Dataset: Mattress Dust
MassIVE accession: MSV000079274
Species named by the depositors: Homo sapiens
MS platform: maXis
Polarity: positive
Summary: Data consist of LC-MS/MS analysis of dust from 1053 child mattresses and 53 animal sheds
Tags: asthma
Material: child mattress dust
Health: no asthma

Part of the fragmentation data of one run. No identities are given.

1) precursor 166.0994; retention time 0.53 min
ABUNDANT [20-100%]	103.055 / 120.081
LESS ABUNDANT [5-20%]	91.054 / 104.057 / 118.064 / 121.085
LOW ABUNDANCE [0-5%]	93.071 / 102.047 / 105.059 / 107.049 / 119.074

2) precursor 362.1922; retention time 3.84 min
ABUNDANT [20-100%]	359.685 / 362.192
LESS ABUNDANT [5-20%]	111.039 / 133.086 / 144.077 / 337.672 / 360.185

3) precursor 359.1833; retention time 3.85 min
ABUNDANT [20-100%]	189.043 / 196.083 / 233.071 / 277.095 / 321.122 / 337.169 / 359.183
LESS ABUNDANT [5-20%]	133.087 / 145.016 / 161.063 / 163.029 / 166.098 / 174.076 / 183.077 / 207.054 / 218.099 / 240.112 / 251.082 / 262.129

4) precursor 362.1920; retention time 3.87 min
ABUNDANT [20-100%]	144.076 / 362.189

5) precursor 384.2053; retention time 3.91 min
ABUNDANT [20-100%]	384.204
LESS ABUNDANT [5-20%]	133.085 / 189.045 / 233.071 / 277.096 / 382.198
LOW ABUNDANCE [0-5%]	177.110 / 249.114 / 359.689 / 381.193 / 381.699

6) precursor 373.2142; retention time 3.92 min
ABUNDANT [20-100%]	102.068 / 133.086 / 144.079 / 177.112

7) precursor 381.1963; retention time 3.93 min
ABUNDANT [20-100%]	133.086 / 145.018 / 177.112 / 189.044 / 207.054 / 218.100 / 233.070 / 277.098 / 359.181 / 381.195
LESS ABUNDANT [5-20%]	144.079 / 161.065 / 163.026 / 174.072 / 196.087 / 205.092 / 251.082 / 259.088 / 262.126 / 337.167 / 359.684 / 365.153

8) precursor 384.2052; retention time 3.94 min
ABUNDANT [20-100%]	384.205
LESS ABUNDANT [5-20%]	383.202

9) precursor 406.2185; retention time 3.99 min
ABUNDANT [20-100%]	406.218
LOW ABUNDANCE [0-5%]	133.087 / 134.094 / 144.077 / 177.111 / 233.071 / 277.099 / 321.127 / 403.709 / 404.212

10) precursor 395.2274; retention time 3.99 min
ABUNDANT [20-100%]	133.085 / 144.076 / 177.112 / 178.116

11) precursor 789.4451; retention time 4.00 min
ABUNDANT [20-100%]	789.445

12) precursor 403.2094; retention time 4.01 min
ABUNDANT [20-100%]	133.086 / 144.076 / 177.115 / 196.084 / 233.068 / 240.109 / 277.094 / 381.190 / 403.208
LESS ABUNDANT [5-20%]	163.028 / 166.092 / 189.042 / 207.052 / 227.107 / 251.083 / 284.136

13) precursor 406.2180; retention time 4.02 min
ABUNDANT [20-100%]	406.216
LESS ABUNDANT [5-20%]	370.198

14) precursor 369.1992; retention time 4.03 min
ABUNDANT [20-100%]	139.047 / 369.198

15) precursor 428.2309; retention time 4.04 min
ABUNDANT [20-100%]	428.231
LESS ABUNDANT [5-20%]	133.086
LOW ABUNDANCE [0-5%]	144.076 / 174.074 / 177.112 / 189.042 / 196.086 / 218.096 / 233.071 / 251.079 / 425.221 / 425.727 / 426.225

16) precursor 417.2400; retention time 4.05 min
ABUNDANT [20-100%]	133.086 / 144.076 / 177.113 / 375.197
LESS ABUNDANT [5-20%]	131.065 / 166.088 / 220.099 / 221.138 / 243.129 / 265.166 / 305.167 / 331.165

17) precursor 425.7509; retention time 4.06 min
ABUNDANT [20-100%]	133.087 / 144.078 / 161.062 / 174.074 / 177.113 / 178.116 / 189.044 / 196.087 / 218.100 / 221.139 / 233.072 / 240.110 / 251.080 / 277.098 / 284.137 / 303.112 / 321.126 / 403.213 / 403.715 / 424.231

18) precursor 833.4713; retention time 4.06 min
ABUNDANT [20-100%]	833.470
LOW ABUNDANCE [0-5%]	177.109

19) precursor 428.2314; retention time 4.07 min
ABUNDANT [20-100%]	428.231
LESS ABUNDANT [5-20%]	133.087
LOW ABUNDANCE [0-5%]	425.221 / 425.727

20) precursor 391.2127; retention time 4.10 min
ABUNDANT [20-100%]	391.213
LESS ABUNDANT [5-20%]	133.085 / 149.026 / 389.202

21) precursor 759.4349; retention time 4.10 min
ABUNDANT [20-100%]	759.434

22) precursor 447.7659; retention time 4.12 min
ABUNDANT [20-100%]	133.085 / 144.076 / 177.115 / 207.055 / 218.100 / 221.137 / 233.071 / 240.115 / 262.127 / 321.120 / 425.223

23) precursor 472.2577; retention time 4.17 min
ABUNDANT [20-100%]	472.257
LESS ABUNDANT [5-20%]	469.245
LOW ABUNDANCE [0-5%]	133.086 / 144.077 / 166.092 / 177.110 / 218.098 / 447.742 / 469.752 / 470.253

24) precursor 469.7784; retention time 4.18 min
ABUNDANT [20-100%]	133.088 / 144.075 / 177.113 / 221.137

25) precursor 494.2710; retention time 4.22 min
ABUNDANT [20-100%]	494.269
LESS ABUNDANT [5-20%]	144.076 / 177.113 / 491.761
LOW ABUNDANCE [0-5%]	133.087 / 491.256 / 492.264 / 492.765

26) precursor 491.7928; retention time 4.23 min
ABUNDANT [20-100%]	133.086 / 144.078 / 177.114

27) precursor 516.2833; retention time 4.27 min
ABUNDANT [20-100%]	516.281
LESS ABUNDANT [5-20%]	133.087 / 513.276 / 514.273
LOW ABUNDANCE [0-5%]	166.089 / 177.111

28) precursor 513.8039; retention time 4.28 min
ABUNDANT [20-100%]	133.086 / 144.077 / 177.112

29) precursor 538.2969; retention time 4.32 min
ABUNDANT [20-100%]	538.296
LESS ABUNDANT [5-20%]	536.286

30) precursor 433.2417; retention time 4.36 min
ABUNDANT [20-100%]	433.242
LOW ABUNDANCE [0-5%]	243.119 / 375.199

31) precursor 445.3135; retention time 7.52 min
ABUNDANT [20-100%]	445.313
LESS ABUNDANT [5-20%]	175.120 / 188.128 / 199.134 / 215.128
LOW ABUNDANCE [0-5%]	99.043 / 189.137 / 202.145 / 207.117 / 216.133 / 288.215 / 304.210

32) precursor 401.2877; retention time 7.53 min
ABUNDANT [20-100%]	296.295 / 297.299 / 401.288
LOW ABUNDANCE [0-5%]	109.101 / 298.303

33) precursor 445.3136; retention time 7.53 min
ABUNDANT [20-100%]	445.313
LESS ABUNDANT [5-20%]	175.120 / 188.125 / 199.133 / 215.128
LOW ABUNDANCE [0-5%]	155.107 / 288.214 / 304.216

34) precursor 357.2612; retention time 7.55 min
ABUNDANT [20-100%]	269.248 / 357.261
LESS ABUNDANT [5-20%]	270.252
LOW ABUNDANCE [0-5%]	95.086 / 109.102

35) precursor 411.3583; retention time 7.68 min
ABUNDANT [20-100%]	125.060 / 152.071 / 153.055 / 170.082
LESS ABUNDANT [5-20%]	124.076 / 142.087 / 154.058 / 169.098 / 171.084 / 187.106 / 282.208 / 295.263 / 299.233
LOW ABUNDANCE [0-5%]	110.060 / 126.063 / 155.061 / 281.242

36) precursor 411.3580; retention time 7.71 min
ABUNDANT [20-100%]	124.076 / 125.060 / 152.071 / 153.056 / 170.081
LESS ABUNDANT [5-20%]	142.088 / 154.057 / 169.097 / 171.084 / 187.110 / 281.247 / 282.202 / 295.267 / 299.235
LOW ABUNDANCE [0-5%]	313.206

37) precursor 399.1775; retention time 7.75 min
ABUNDANT [20-100%]	283.263
LESS ABUNDANT [5-20%]	142.942 / 269.245 / 296.294 / 308.266 / 399.180

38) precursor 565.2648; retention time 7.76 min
ABUNDANT [20-100%]	385.292 / 467.298 / 468.301
LESS ABUNDANT [5-20%]	299.101 / 386.294 / 439.300 / 469.300 / 485.306
LOW ABUNDANCE [0-5%]	486.311 / 565.259

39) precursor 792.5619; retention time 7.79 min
ABUNDANT [20-100%]	283.264 / 372.347 / 373.351
LESS ABUNDANT [5-20%]	284.267
LOW ABUNDANCE [0-5%]	374.351

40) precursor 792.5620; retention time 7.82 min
ABUNDANT [20-100%]	283.264 / 372.348 / 373.349
LESS ABUNDANT [5-20%]	284.268
LOW ABUNDANCE [0-5%]	133.085 / 341.266 / 374.342

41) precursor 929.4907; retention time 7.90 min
ABUNDANT [20-100%]	385.292 / 386.296 / 487.233
LESS ABUNDANT [5-20%]	488.239
LOW ABUNDANCE [0-5%]	387.297 / 428.373

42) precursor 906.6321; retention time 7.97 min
ABUNDANT [20-100%]	309.280 / 398.363 / 399.367
LESS ABUNDANT [5-20%]	310.281
LOW ABUNDANCE [0-5%]	311.294 / 400.357

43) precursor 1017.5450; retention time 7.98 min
ABUNDANT [20-100%]	429.319 / 430.322 / 531.257
LESS ABUNDANT [5-20%]	431.327
LOW ABUNDANCE [0-5%]	398.360

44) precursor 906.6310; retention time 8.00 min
ABUNDANT [20-100%]	309.278 / 398.365
LESS ABUNDANT [5-20%]	310.282 / 399.366 / 400.363
LOW ABUNDANCE [0-5%]	904.572

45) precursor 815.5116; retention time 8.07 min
ABUNDANT [20-100%]	815.511

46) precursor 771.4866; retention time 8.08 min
ABUNDANT [20-100%]	771.486
LOW ABUNDANCE [0-5%]	133.087

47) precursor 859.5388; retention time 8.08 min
ABUNDANT [20-100%]	859.536
LESS ABUNDANT [5-20%]	531.255
LOW ABUNDANCE [0-5%]	133.087 / 177.112 / 247.205

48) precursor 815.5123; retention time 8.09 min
ABUNDANT [20-100%]	815.511
LOW ABUNDANCE [0-5%]	811.575

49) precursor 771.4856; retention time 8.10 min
ABUNDANT [20-100%]	771.486
LOW ABUNDANCE [0-5%]	133.086

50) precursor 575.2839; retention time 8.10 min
ABUNDANT [20-100%]	575.282
LESS ABUNDANT [5-20%]	455.334
LOW ABUNDANCE [0-5%]	133.087 / 142.938 / 149.025 / 284.262 / 495.324

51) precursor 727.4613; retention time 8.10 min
ABUNDANT [20-100%]	727.459

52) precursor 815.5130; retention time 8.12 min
ABUNDANT [20-100%]	815.512
LOW ABUNDANCE [0-5%]	133.084

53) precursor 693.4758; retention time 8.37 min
ABUNDANT [20-100%]	693.475
LOW ABUNDANCE [0-5%]	375.245

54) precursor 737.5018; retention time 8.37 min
ABUNDANT [20-100%]	737.500
LOW ABUNDANCE [0-5%]	177.113

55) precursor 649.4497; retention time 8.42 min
ABUNDANT [20-100%]	649.449
LOW ABUNDANCE [0-5%]	165.089 / 261.218

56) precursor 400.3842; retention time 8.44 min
ABUNDANT [20-100%]	311.299 / 312.300 / 400.381
LESS ABUNDANT [5-20%]	311.877 / 313.302

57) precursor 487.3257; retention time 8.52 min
ABUNDANT [20-100%]	487.325
LESS ABUNDANT [5-20%]	429.319
LOW ABUNDANCE [0-5%]	281.048 / 299.058 / 430.324

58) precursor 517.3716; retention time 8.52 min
ABUNDANT [20-100%]	517.371
LOW ABUNDANCE [0-5%]	299.063

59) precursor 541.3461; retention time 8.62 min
ABUNDANT [20-100%]	541.343
LESS ABUNDANT [5-20%]	133.088 / 177.112 / 283.263 / 333.189
LOW ABUNDANCE [0-5%]	215.171

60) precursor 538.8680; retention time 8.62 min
ABUNDANT [20-100%]	133.086 / 166.088 / 177.113 / 333.189
